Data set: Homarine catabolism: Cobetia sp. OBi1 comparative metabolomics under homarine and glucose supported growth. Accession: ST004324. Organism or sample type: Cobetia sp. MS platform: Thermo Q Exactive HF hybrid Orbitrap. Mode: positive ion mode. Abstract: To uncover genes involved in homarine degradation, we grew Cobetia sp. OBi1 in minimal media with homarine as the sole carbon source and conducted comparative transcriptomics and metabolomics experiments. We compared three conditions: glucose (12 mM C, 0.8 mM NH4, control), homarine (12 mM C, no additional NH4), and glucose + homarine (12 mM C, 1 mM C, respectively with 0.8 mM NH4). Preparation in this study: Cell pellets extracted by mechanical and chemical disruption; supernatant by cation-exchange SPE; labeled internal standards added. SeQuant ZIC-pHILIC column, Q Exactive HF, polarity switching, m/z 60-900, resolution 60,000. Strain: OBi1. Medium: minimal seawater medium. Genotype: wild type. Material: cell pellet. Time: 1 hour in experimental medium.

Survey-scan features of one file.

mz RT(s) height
144.077 515 1.5e5
276.196 515 1.4e5
220.118 515 9.1e4
338.342 517 9.1e4
130.086 522 3.5e6
212.095 522 3.0e6
84.081 522 4.2e5
127.050 535 5.2e6
122.071 535 3.8e5
81.045 535 3.5e5
122.108 535 1.8e5
116.071 543 5.5e6
106.087 543 3.3e5
121.102 543 1.6e5
70.066 544 6.5e5
112.062 544 1.5e5
123.115 545 2.6e6
77.110 545 1.6e5
122.108 546 6.1e5
476.187 547 1.0e5
194.118 547 1.0e5
218.102 548 9.6e4
135.030 548 1.0e5
284.099 550 3.6e6
152.057 550 3.5e6
289.084 550 1.0e6
157.042 550 9.8e5
136.076 550 1.2e5
153.041 550 1.0e5
643.324 551 5.2e5
182.081 551 5.0e5
322.166 551 1.8e5
206.102 554 1.2e5
60.058 554 1.0e5
227.002 558 1.3e5
60.064 559 3.7e5
88.064 559 1.9e5
723.052 559 1.2e5
419.552 559 9.3e4
143.206 560 4.4e5
605.063 560 1.6e5
501.055 560 1.3e5
445.054 561 1.0e5
142.921 562 4.8e5
146.089 563 4.3e5
391.054 563 2.1e5
283.050 563 1.7e5
202.138 565 3.8e5
227.004 565 2.7e5
84.045 565 2.3e5
143.081 566 1.6e9
161.092 566 1.1e7
144.079 566 1.1e7
101.071 566 7.4e5
535.136 566 3.4e5
97.076 567 2.4e7
165.064 567 1.9e6
307.137 567 2.8e5
449.212 567 2.5e5
64.016 568 2.0e5
143.034 569 3.2e5
143.208 570 7.7e5
227.001 570 3.2e5
285.156 570 1.2e7
145.086 570 5.7e6
142.638 570 1.7e6
145.082 570 7.7e5
98.084 570 7.6e5
181.037 570 3.8e5
102.055 570 2.2e5
143.527 571 1.5e6
144.066 571 1.4e6
68.050 571 1.1e6
143.171 571 7.9e5
142.955 571 7.5e5
60.045 571 7.2e5
142.991 572 7.0e5
221.059 572 4.8e5
142.641 572 3.4e5
201.135 573 3.3e6
98.080 573 1.3e6
718.058 573 3.9e5
710.070 574 5.5e5
723.052 574 1.6e5
98.073 575 1.9e5
499.057 575 1.7e5
444.057 576 2.6e5
709.073 577 3.7e6
71.038 577 2.1e5
90.061 577 1.1e5
554.057 578 8.1e5
448.051 578 2.3e5
88.064 578 2.3e5
711.070 579 7.2e6
551.062 579 8.2e5
179.040 579 5.7e5
391.054 579 2.7e5
287.044 579 2.2e5
713.566 579 1.3e5
501.055 579 1.3e5
713.067 580 8.3e6
717.061 580 3.7e6
719.058 580 1.7e6
553.059 580 1.0e6
552.060 580 9.8e5
707.075 580 9.1e5
555.056 580 6.0e5
177.043 580 5.8e5
550.063 580 4.3e5
336.053 580 4.0e5
446.054 580 3.2e5
285.047 580 3.0e5
342.044 580 2.9e5
393.050 580 2.1e5
139.123 580 1.8e5
553.558 580 1.6e5
712.567 580 1.1e5
340.047 580 6.7e5
607.061 580 1.9e5
442.060 580 1.2e5
720.020 580 1.0e5
60.064 582 4.2e5
554.556 582 1.3e5
338.050 582 8.8e5
821.071 582 1.0e5
606.063 583 1.3e5
557.053 583 1.2e5
101.071 584 2.6e5
88.064 584 1.6e5
61.040 586 1.0e5
72.081 587 1.8e5
160.133 588 2.6e5
146.117 588 2.1e5
247.058 593 1.1e6
140.011 593 1.2e5
212.095 594 2.1e6
98.985 594 2.0e5
250.988 595 1.0e6
185.092 595 1.1e5
292.014 595 1.1e5
239.139 595 9.3e4
162.076 596 6.0e5
203.103 596 3.6e5
269.040 596 2.2e5
268.014 596 1.5e5
265.004 596 1.2e5
344.091 597 2.5e5
291.022 597 9.6e4
296.046 598 3.9e5
173.092 598 1.4e5
80.948 598 1.3e5
183.074 598 1.3e5
171.113 599 4.2e5
204.087 599 1.3e5
353.936 600 1.6e5
131.082 602 9.6e4
74.061 603 3.6e5
164.029 603 2.2e5
120.066 604 3.3e6
102.055 605 4.1e5
152.029 609 1.5e5
112.062 611 1.5e5
113.071 612 2.4e5
142.097 613 4.3e6
130.047 613 7.8e5
812.140 613 1.4e5
174.011 613 1.2e5
124.087 614 7.7e5
125.071 614 3.0e5
367.094 617 5.4e5
146.081 618 7.6e5
279.101 623 4.8e5
301.083 623 9.0e4
132.102 624 3.3e5
115.123 624 1.1e5
104.071 628 2.3e6
114.092 628 1.5e5
234.077 629 2.4e5
260.160 629 9.9e4
346.197 630 5.1e6
203.053 630 3.8e5
383.116 630 1.1e5
64.016 631 3.0e5
105.043 631 1.7e5
261.058 633 9.8e4
174.087 634 2.3e5
261.108 634 1.6e5
89.108 634 9.9e4
219.048 635 1.5e5
313.051 635 9.8e4
157.074 636 2.3e6
156.077 636 1.3e6
111.069 636 6.5e5
110.072 636 3.7e5
502.157 636 1.0e5
105.074 636 9.7e4
291.069 637 7.4e6
307.043 637 7.0e5
190.107 637 1.4e5
648.272 638 1.9e5
559.149 639 9.8e5
372.150 639 1.0e5
88.076 640 1.0e6
106.087 640 1.8e5
369.046 640 1.0e5
358.134 641 1.5e6
261.145 641 1.2e5
90.055 642 1.2e7
131.082 642 3.1e6
118.086 642 2.6e6
161.092 642 1.6e6
314.144 642 9.3e5
144.066 642 8.9e5
134.081 642 2.8e5
88.040 642 2.2e5
194.085 642 1.5e5
399.161 642 9.1e4
93.074 643 3.0e6
361.153 643 3.8e5
109.029 643 1.4e5
364.091 643 1.2e5
286.113 644 2.0e7
85.029 644 6.4e5
97.029 644 4.7e5
269.087 644 3.2e5
127.039 644 2.3e5
554.193 644 1.7e5
315.148 644 1.1e5
204.087 644 1.0e5
145.050 645 3.2e5
163.060 645 1.2e5
180.087 645 1.2e5
145.985 647 9.6e4
290.135 648 4.9e5
415.156 648 1.2e5
95.024 648 9.8e4
147.076 649 1.1e8
130.050 649 6.5e7
171.076 649 6.1e6
101.071 649 1.3e6
102.055 649 5.0e5
147.541 649 1.1e5
146.614 649 9.8e4
107.061 649 9.5e4
84.045 650 1.2e7
131.047 650 2.5e5
120.066 651 3.1e6
148.074 651 7.7e5
74.061 651 3.2e5
61.040 651 1.3e5
205.130 651 1.2e5
666.132 651 1.1e5
80.050 652 1.4e5
581.130 653 1.3e5
293.145 654 2.0e5
225.054 654 1.4e5
437.138 654 9.6e4
169.058 656 1.1e6
111.069 656 2.6e5
132.077 656 2.1e5
60.045 659 6.0e5
72.045 659 1.3e5
318.149 659 1.2e5
226.995 659 1.1e5
191.040 659 9.4e4
158.556 660 4.9e5
159.599 660 4.6e5
158.927 660 2.3e5
60.064 661 7.0e5
84.064 661 4.4e5
96.045 661 3.0e5
117.066 661 1.8e5
262.025 661 1.3e5
60.045 662 6.5e5
159.076 663 5.3e8
113.071 663 5.9e6
160.074 663 4.0e6
181.058 663 2.0e6
317.146 663 9.1e5
287.135 663 5.2e5
141.066 663 2.7e5
197.032 663 2.2e5
100.040 663 1.5e5
339.128 663 1.1e5
353.055 663 1.0e5
83.061 663 8.8e6
217.130 663 1.9e6
95.061 663 7.6e5
60.058 663 2.1e5
348.071 663 1.4e5
84.058 663 1.1e5
99.056 664 1.2e5
467.110 664 1.1e5
129.066 665 6.1e6
237.054 665 2.6e5
162.084 665 2.3e5
159.262 665 9.4e4
159.181 666 2.3e5
158.970 666 1.7e5
233.915 666 1.5e5
355.074 667 2.9e5
289.187 667 1.5e5
81.045 667 9.9e4
664.116 668 1.1e6
686.099 669 1.2e5
64.016 670 5.2e5
111.069 670 3.1e5
377.056 670 9.7e4
106.050 672 1.2e6
105.043 672 1.6e5
234.077 672 1.0e5
158.077 673 1.2e5
212.053 674 8.0e5
62.061 675 6.5e5
111.069 675 3.8e5
235.129 677 1.5e5
190.071 679 9.6e5
296.046 679 2.5e5
143.081 680 5.9e7
97.076 680 1.3e6
238.045 680 6.0e5
144.079 680 3.8e5
161.092 680 2.8e5
233.113 680 1.6e5
170.042 680 1.6e5
431.119 680 1.2e5
123.055 680 9.8e4
144.066 680 9.6e4
216.063 680 3.2e6
308.091 680 4.0e5
146.092 680 3.4e5
70.066 680 1.9e5
98.072 680 1.4e5
198.053 680 1.2e5
190.107 680 1.0e5
136.062 680 9.8e4
74.097 681 3.0e6
118.065 681 7.4e5
112.062 681 1.3e5
194.085 681 1.3e5
94.066 681 1.2e5
330.073 681 1.0e5
295.114 682 3.8e5
212.095 685 1.5e6
90.055 685 6.1e5
125.071 685 2.2e5
172.061 685 2.0e5
148.060 686 1.8e8
130.050 686 3.9e7
149.058 686 6.6e5
85.029 686 4.0e5
226.038 686 3.5e5
131.034 686 3.4e5
80.050 686 2.4e5
84.045 687 2.3e7
102.055 688 8.3e6
171.076 688 3.9e6
85.042 688 1.0e5
175.108 689 6.5e5
147.593 689 2.0e5
158.081 689 2.0e5
148.529 689 2.0e5
82.066 689 1.5e5
131.047 689 1.3e5
107.061 689 1.2e5
317.083 689 1.2e5
213.099 689 1.1e5
76.040 690 2.4e5
69.034 690 1.7e5
128.071 690 9.3e4
104.071 691 9.1e6
86.061 691 1.4e6
298.053 691 6.4e5
235.913 691 1.2e5
502.217 692 6.2e5
87.045 693 1.2e6
219.098 693 6.7e5
393.120 693 1.6e5
372.190 694 4.6e5
377.146 696 1.5e6
147.100 696 5.0e5
376.142 696 2.2e5
365.106 696 2.1e5
192.024 696 1.5e5
164.126 696 1.4e5
320.034 696 1.4e5
245.113 697 4.8e5
166.136 697 1.9e5
241.080 697 1.2e5
367.135 697 9.2e4
265.139 700 1.1e5
184.061 700 9.5e4
148.106 701 6.4e6
165.132 701 1.9e6
220.082 701 8.1e5
367.094 701 5.9e5
242.064 701 4.7e5
162.076 701 3.4e5
202.071 701 2.4e5
144.066 702 9.7e4
